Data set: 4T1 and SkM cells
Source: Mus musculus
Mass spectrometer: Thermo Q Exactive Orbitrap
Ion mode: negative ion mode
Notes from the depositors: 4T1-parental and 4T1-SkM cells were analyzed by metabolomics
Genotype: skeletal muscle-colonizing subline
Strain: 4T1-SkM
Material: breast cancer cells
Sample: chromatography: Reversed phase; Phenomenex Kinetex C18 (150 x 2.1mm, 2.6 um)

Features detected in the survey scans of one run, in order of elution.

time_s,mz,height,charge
245,139.039,5.2e3,-
245,130.094,5.1e3,-
245,119.923,4.6e3,-
245,112.998,3.6e3,-
245,316.779,5.2e4,1
245,394.756,6.7e3,-
245,116.042,5.9e3,-
245,102.026,4.7e3,-
245,154.086,4.7e3,-
245,211.133,4.1e3,-
246,269.212,4.4e3,-
246,227.165,3.9e3,-
246,197.118,3.7e3,-
246,125.899,4.7e3,-
247,314.785,9.7e3,-
247,233.046,9.2e3,-
247,186.078,5.9e3,-
247,236.861,3.9e3,-
247,116.078,3.1e3,-
247,218.852,5.8e4,-
247,196.909,2.1e4,-
247,219.852,7.8e3,-
247,141.988,6.4e3,-
247,206.905,5.8e3,-
248,147.066,9.7e3,-
248,239.860,4.7e3,-
248,152.938,3.1e3,-
248,97.974,2.8e3,-
249,159.067,1.4e4,-
249,317.890,6.0e3,-
249,201.858,4.1e3,-
249,131.035,1.6e4,-
249,121.051,1.5e4,-
249,133.051,1.4e4,-
249,119.932,5.3e3,-
249,259.818,4.9e3,-
249,174.066,4.8e3,-
249,216.088,4.3e3,-
249,320.837,3.7e3,-
250,192.911,8.2e4,-
250,107.035,4.5e4,-
250,145.051,3.0e4,-
250,218.963,1.7e4,-
250,218.857,1.1e4,-
250,107.037,7.8e3,-
250,168.989,5.6e3,-
250,100.924,5.4e3,-
250,193.910,5.1e3,-
250,138.986,4.9e3,-
250,225.061,4.9e3,-
250,173.957,3.5e4,1
250,135.055,1.0e4,-
250,165.077,6.6e3,-
250,202.073,5.8e3,-
250,310.855,4.4e3,-
250,176.071,3.9e3,-
250,142.943,3.7e3,-
251,144.056,6.6e3,-
251,164.082,4.9e3,-
251,166.890,4.7e3,-
251,201.944,4.5e3,-
251,140.071,3.9e3,-
251,111.044,3.8e3,-
251,337.796,2.9e4,-
251,339.796,2.0e4,-
251,159.938,7.9e3,-
251,134.071,6.4e3,-
251,180.077,6.1e3,-
251,150.055,5.6e3,-
251,260.818,4.5e3,-
251,306.857,3.4e3,-
252,132.055,5.2e4,1
252,340.796,4.7e4,1
252,130.040,4.2e4,-
252,234.872,4.0e4,-
252,336.795,1.7e4,-
252,200.858,1.5e4,-
252,190.073,6.0e3,-
252,108.055,5.7e3,-
252,262.819,5.5e3,-
252,215.960,4.9e3,-
252,135.038,3.9e3,-
252,150.066,3.3e4,-
252,338.795,3.2e4,-
252,334.797,2.7e4,-
252,236.870,2.6e4,-
252,242.873,2.5e4,-
252,146.071,1.0e4,-
252,177.077,9.1e3,-
252,135.066,5.5e3,-
252,210.900,4.7e3,-
252,142.040,4.6e3,-
252,125.054,4.5e3,-
253,238.870,4.9e4,-
253,239.871,2.4e4,-
253,162.066,1.6e4,-
253,157.051,1.6e4,-
253,176.046,5.9e3,-
253,96.055,5.5e3,-
253,216.013,5.2e3,-
253,173.046,5.2e3,-
253,201.077,4.6e3,-
253,207.088,4.4e3,-
253,163.889,3.2e3,-
254,187.888,6.3e3,-
254,200.903,5.3e3,-
254,196.072,5.2e3,-
254,145.922,5.0e3,-
254,343.139,4.4e3,-
254,377.005,4.0e3,-
254,196.928,9.8e3,-
254,203.904,5.8e3,-
254,154.050,4.5e3,-
254,140.071,4.3e3,-
254,208.934,4.0e3,-
254,155.082,3.5e3,-
255,83.032,5.0e3,-
255,125.928,5.4e3,-
256,162.959,3.6e4,-
256,200.910,1.1e4,-
256,260.976,7.0e3,-
256,114.989,6.8e3,-
256,115.002,5.1e3,-
256,180.041,3.6e3,-
256,176.983,8.7e4,-
256,178.972,4.1e4,-
256,204.970,2.5e4,-
256,181.009,2.4e4,-
256,206.897,2.3e4,-
256,254.961,2.2e4,-
256,232.965,2.0e4,-
256,178.902,1.9e4,-
256,220.913,1.9e4,-
256,188.939,1.7e4,-
256,156.954,1.6e4,-
256,228.931,1.4e4,-
256,200.954,1.2e4,-
256,198.965,1.2e4,-
256,138.909,9.3e3,-
256,198.931,8.5e3,-
256,168.972,8.4e3,-
256,186.938,8.1e3,-
256,150.961,7.0e3,-
256,178.979,6.0e3,-
256,234.981,5.9e3,-
256,180.925,5.4e3,-
256,122.966,5.3e3,-
256,278.932,4.9e3,-
256,268.942,4.5e3,-
256,254.926,4.3e3,-
256,230.880,4.0e3,-
256,136.968,4.0e3,-
257,164.956,8.2e4,-
257,152.977,6.7e4,-
257,166.993,5.3e4,-
257,190.954,3.5e4,-
257,218.949,3.4e4,-
257,240.945,2.2e4,-
257,184.949,2.1e4,-
257,194.988,2.0e4,-
257,180.972,1.9e4,-
257,184.915,1.8e4,-
257,113.988,1.8e4,-
257,164.963,1.1e4,-
257,209.004,1.0e4,-
257,246.960,1.0e4,-
257,220.965,6.4e3,-
257,157.011,6.3e3,-
257,248.960,6.1e3,-
257,262.976,5.0e3,-
257,177.982,4.4e3,-
257,253.987,4.2e3,-
257,172.141,3.6e3,-
257,102.955,1.7e4,-
257,246.981,9.1e3,-
257,163.967,8.8e3,-
257,104.952,6.8e3,-
257,224.915,6.1e3,-
257,270.942,6.0e3,-
257,192.077,5.8e3,-
257,258.942,5.1e3,-
257,149.054,4.2e3,-
257,259.853,4.0e3,-
257,187.072,3.2e3,-
258,244.875,7.7e3,-
258,142.943,5.6e3,-
258,184.875,4.1e3,-
258,141.049,3.1e3,-
258,116.971,9.9e3,-
258,244.971,7.9e3,-
258,232.944,6.7e3,-
258,236.921,6.6e3,-
258,126.038,4.4e3,-
258,235.100,4.3e3,-
258,206.949,3.6e3,-
259,91.029,9.7e4,-
259,230.955,7.8e3,-
259,223.019,4.8e3,-
259,163.039,3.4e3,-
260,83.032,4.7e3,-
260,87.027,4.1e3,-
260,125.023,4.5e3,-
260,162.030,3.8e3,-
261,274.906,4.7e3,-
261,210.900,4.4e3,-
261,143.034,4.2e3,-
261,158.943,5.6e3,-
261,113.925,4.4e3,-
261,132.945,4.3e3,-
261,145.024,4.1e3,-
261,197.894,3.1e3,-
262,184.889,5.2e3,-
262,138.986,3.5e3,-
262,180.951,4.3e3,-
263,262.853,6.5e3,-
263,116.958,4.7e3,-
263,442.017,4.6e3,-
263,169.122,4.0e3,-
263,149.023,3.4e3,-
263,116.042,4.3e3,-
263,196.072,4.2e3,-
263,262.819,3.9e3,-
263,183.933,3.8e3,-
263,241.870,3.7e3,-
264,343.140,4.1e3,-
264,197.117,4.0e3,-
264,150.055,3.8e3,-
264,67.029,5.7e3,-
264,92.973,3.6e3,-
264,125.023,3.5e3,-
265,225.061,5.2e3,-
265,139.039,3.3e3,-
265,172.027,3.3e3,-
265,110.969,3.0e3,-
265,250.867,2.8e3,-
265,76.957,3.8e3,-
265,208.934,3.7e3,-
266,96.044,3.3e3,-
266,147.019,3.7e3,-
267,242.859,4.4e3,-
267,110.974,3.9e3,-
267,208.072,3.1e3,-
267,130.928,3.5e3,-
268,209.067,4.7e3,-
268,254.865,3.8e3,-
268,274.906,3.7e3,-
268,442.017,3.3e3,-
268,285.083,3.2e3,-
268,76.002,3.0e3,-
268,138.018,4.7e3,-
268,163.039,4.0e3,-
268,192.077,2.9e3,-
269,129.018,3.6e3,-
269,144.029,3.5e3,-
270,235.100,3.4e3,-
270,121.030,7.7e3,-
271,141.049,2.8e3,-
271,100.998,9.9e3,-
272,269.982,3.9e3,-
272,208.105,3.8e3,-
272,285.083,3.5e3,-
272,211.133,3.3e3,-
272,138.986,3.1e3,-
272,136.014,4.6e3,-
273,143.914,4.2e3,-
273,147.019,3.6e3,-
273,168.102,3.5e3,-
273,192.890,3.2e3,-
273,110.969,3.0e3,-
273,295.831,5.4e3,-
273,146.071,3.6e3,-
273,125.054,3.6e3,-
273,102.026,3.5e3,-
274,339.796,6.1e3,-
274,145.922,4.1e3,-
274,167.070,3.5e3,-
274,152.034,3.4e3,-
274,202.928,3.3e3,-
274,219.030,4.4e3,-
274,83.032,4.3e3,-
274,365.218,3.3e3,-
274,130.928,3.2e3,-
274,155.056,3.0e3,-
275,138.018,5.5e3,-
275,244.875,3.6e3,-
275,185.056,3.6e3,-
275,218.852,3.3e3,-
275,111.038,3.2e3,-
275,208.934,3.2e3,-
276,91.029,8.7e4,-
276,126.018,7.3e3,-
276,97.028,4.1e3,-
276,108.055,3.7e3,-
276,123.030,3.2e3,-
276,109.014,3.1e3,-
277,120.037,4.5e3,-
277,96.044,3.6e3,-
277,172.027,3.4e3,-
277,138.986,3.9e3,-
277,253.987,3.9e3,-
277,118.941,3.7e3,-
277,186.051,3.5e3,-
277,141.049,3.3e3,-
278,100.998,7.1e3,-
278,113.925,3.4e3,-
278,166.983,3.4e3,-
278,75.018,3.1e3,-
278,98.954,3.0e3,-
278,214.948,2.9e3,-
279,167.070,3.5e3,-
279,133.024,3.5e3,-
279,144.110,4.1e3,-
279,135.066,2.5e3,-
280,91.029,7.9e4,-
280,254.865,4.2e3,-
280,253.866,3.8e3,-
280,156.943,3.3e3,-
280,76.957,3.0e3,-
280,316.890,2.9e3,-
280,138.018,5.3e3,-
280,149.023,3.6e3,-
280,208.072,3.0e3,-
281,168.102,2.9e3,-
281,185.092,3.9e3,-
282,132.945,4.2e3,-
282,92.973,3.3e3,-
282,91.029,8.2e4,-
282,144.029,4.1e3,-
282,110.969,3.2e3,-
282,138.055,3.1e3,-
283,343.140,3.8e3,-
283,155.081,3.3e3,-
283,144.074,3.2e3,-
283,269.212,3.1e3,-
283,208.104,2.7e3,-
283,138.018,5.4e3,-
283,153.055,4.3e3,-
283,269.982,4.0e3,-
283,172.027,3.6e3,-
283,154.974,3.5e3,-
283,118.941,2.9e3,-
283,183.077,2.7e3,-
284,342.798,4.4e3,-
284,161.011,3.2e3,-
284,336.796,4.4e3,-
284,111.044,3.3e3,-
285,209.004,3.4e3,-
286,162.030,3.2e3,-
286,91.029,7.9e4,-
286,150.055,3.9e3,-
286,171.047,3.4e3,-
287,121.030,6.0e3,-
287,197.067,4.3e3,-
287,391.021,3.4e3,-
287,102.026,2.8e3,-
287,112.022,3.5e3,-
287,145.922,3.2e3,-
287,109.014,2.8e3,-
288,216.013,4.3e3,-
288,172.141,3.5e3,-
288,167.070,3.2e3,-
288,163.039,3.2e3,-
288,91.029,8.4e4,-
288,112.026,3.0e3,-
288,139.075,3.0e3,-
289,138.986,3.6e3,-
289,235.100,3.0e3,-
289,169.122,4.1e3,-
290,142.943,2.7e3,-
290,91.029,8.2e4,-
290,197.117,4.0e3,-
290,76.957,3.3e3,-
290,208.105,3.1e3,-
291,187.072,4.0e3,-
291,207.088,2.8e3,-
291,209.004,2.7e3,-
292,183.138,4.0e3,-
292,192.077,3.2e3,-
292,262.852,2.9e3,-
292,198.896,2.6e3,-
293,100.998,7.0e3,-
293,149.023,3.2e3,-
293,212.067,2.7e3,-
293,197.894,3.2e3,-
294,185.092,3.9e3,-
294,206.905,3.9e3,-
295,154.086,3.4e3,-
295,199.097,3.7e3,-
295,102.026,2.7e3,-
295,196.885,2.7e3,-
295,184.889,2.7e3,-
296,96.044,3.0e3,-
296,111.038,2.6e3,-
296,110.969,3.6e3,-
296,214.949,3.5e3,-
296,235.100,3.4e3,-
298,135.066,3.2e3,-
298,153.055,3.3e3,-
299,91.029,8.1e4,-
